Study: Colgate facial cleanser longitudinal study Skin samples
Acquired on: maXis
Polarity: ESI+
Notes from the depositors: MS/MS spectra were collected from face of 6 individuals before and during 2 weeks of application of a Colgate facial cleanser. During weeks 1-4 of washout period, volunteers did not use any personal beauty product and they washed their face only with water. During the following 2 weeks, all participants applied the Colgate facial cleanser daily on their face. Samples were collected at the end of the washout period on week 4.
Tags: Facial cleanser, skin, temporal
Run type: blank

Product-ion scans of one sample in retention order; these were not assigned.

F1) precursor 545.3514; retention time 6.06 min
105.0713 / 60
165.1385 / 56
208.1391 / 58
243.2851 / 60
252.1352 / 77
253.1104 / 58
259.1680 / 100
293.1970 / 55
297.1786 / 54
310.2506 / 60
370.2387 / 56
427.3176 / 54
542.3353 / 55
543.3668 / 55

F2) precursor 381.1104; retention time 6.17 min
85.0652 / 22
125.0909 / 19
127.8957 / 18
136.0502 / 19
192.1227 / 19
201.0950 / 26
240.0806 / 14
251.1617 / 15
317.2033 / 15
317.3013 / 14
339.0079 / 13
363.1749 / 13
379.2375 / 11
381.1111 / 100

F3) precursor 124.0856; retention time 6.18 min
124.0296 / 24
124.0457 / 19
124.0837 / 100

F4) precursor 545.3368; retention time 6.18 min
127.1462 / 28
213.1100 / 89
221.1343 / 29
227.1323 / 56
271.1584 / 27
357.2185 / 24
371.2384 / 67
383.2031 / 62
401.2184 / 100
527.3302 / 79
528.3237 / 28
543.2774 / 36
543.3271 / 27
545.3433 / 71

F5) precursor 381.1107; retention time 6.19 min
99.0784 / 16
123.1174 / 13
149.1308 / 16
194.1109 / 9
295.2262 / 12
344.2597 / 11
379.2954 / 8
381.1102 / 100

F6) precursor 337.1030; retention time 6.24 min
107.0931 / 15
124.0832 / 14
151.1103 / 15
155.1370 / 15
247.0950 / 8
257.2283 / 14
269.2000 / 21
277.2081 / 13
319.2788 / 15
321.2338 / 22
335.1251 / 29
335.1777 / 13
335.2389 / 18
337.1003 / 100

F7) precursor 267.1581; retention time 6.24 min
143.1051 / 83
149.1335 / 65
155.0507 / 100
204.1830 / 42
249.0973 / 46
249.1433 / 68
251.2067 / 70

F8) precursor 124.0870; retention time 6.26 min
91.0541 / 13
124.0851 / 100

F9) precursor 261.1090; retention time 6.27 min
91.0564 / 17
95.0847 / 21
130.9987 / 9
135.0450 / 13
160.1243 / 16
202.0906 / 15
203.1878 / 11
258.8842 / 7
259.2818 / 8
261.1090 / 100

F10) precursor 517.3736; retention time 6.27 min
81.0623 / 8
105.0692 / 8
147.1191 / 9
173.1173 / 7
221.1388 / 10
227.1274 / 11
233.0749 / 8
245.1447 / 10
279.1557 / 9
481.3444 / 19
499.3643 / 8
515.3245 / 13
515.3689 / 20
517.3733 / 100

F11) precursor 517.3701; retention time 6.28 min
110.1071 / 6
127.1158 / 8
189.1137 / 8
199.0931 / 9
227.1288 / 8
245.1410 / 14
311.2607 / 10
312.2606 / 9
431.2536 / 6
481.3535 / 12
499.3698 / 7
515.2932 / 8
515.3724 / 35
517.3767 / 100

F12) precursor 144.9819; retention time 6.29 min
103.9559 / 20
121.9646 / 69
144.9790 / 100
